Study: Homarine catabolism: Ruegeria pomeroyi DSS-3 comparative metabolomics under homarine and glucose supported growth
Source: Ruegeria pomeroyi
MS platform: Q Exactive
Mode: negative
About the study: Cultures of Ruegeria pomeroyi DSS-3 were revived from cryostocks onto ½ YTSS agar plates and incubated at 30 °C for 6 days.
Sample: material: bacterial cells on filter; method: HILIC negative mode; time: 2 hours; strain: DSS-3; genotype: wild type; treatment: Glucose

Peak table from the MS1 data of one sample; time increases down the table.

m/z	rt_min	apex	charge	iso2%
103.0388	16.54	4.2e4	-	-
61.0169	16.56	1.5e5	-	-
119.0239	16.56	6.0e4	-	-
216.0885	16.56	4.5e4	-	-
108.0384	16.56	4.3e4	-	-
201.0775	16.56	3.7e4	-	-
160.0619	16.56	3.3e4	-	-
91.0289	16.57	3.9e5	-	-
122.0348	16.57	1.4e5	-	-
61.0079	16.57	4.5e4	-	-
238.9483	16.59	6.1e4	-	-
135.0666	16.59	3.7e4	-	-
161.0824	16.59	3.3e4	-	-
72.9918	16.59	3.3e4	-	-
855.2548	16.64	4.2e4	-	-
112.9360	16.68	6.3e4	-	-
213.0580	16.68	3.9e4	-	-
122.0347	16.70	1.4e5	-	-
119.0603	16.70	4.3e4	-	-
200.0936	16.70	3.8e4	-	-
135.0301	16.70	3.8e4	-	-
212.9373	16.71	3.7e4	-	-
213.3082	16.71	3.5e4	-	-
160.0620	16.71	3.5e4	-	-
116.9273	16.75	3.6e5	-	-
80.9639	16.79	3.4e5	-	-
214.0802	16.86	7.6e4	-	-
81.0445	16.87	4.1e5	-	-
216.1349	16.87	7.5e4	-	-
191.0932	16.87	3.4e4	-	-
117.0908	16.87	3.4e4	-	-
96.9762	16.89	2.0e5	-	-
61.0161	16.89	8.9e4	-	-
61.0256	16.91	3.5e4	-	-
143.1067	16.92	1.1e5	-	-
61.0167	16.94	1.3e5	-	-
158.0462	16.95	3.4e4	-	-
180.9573	17.00	1.1e5	-	-
122.9664	17.00	4.0e4	-	-
122.0347	17.03	1.8e5	-	-
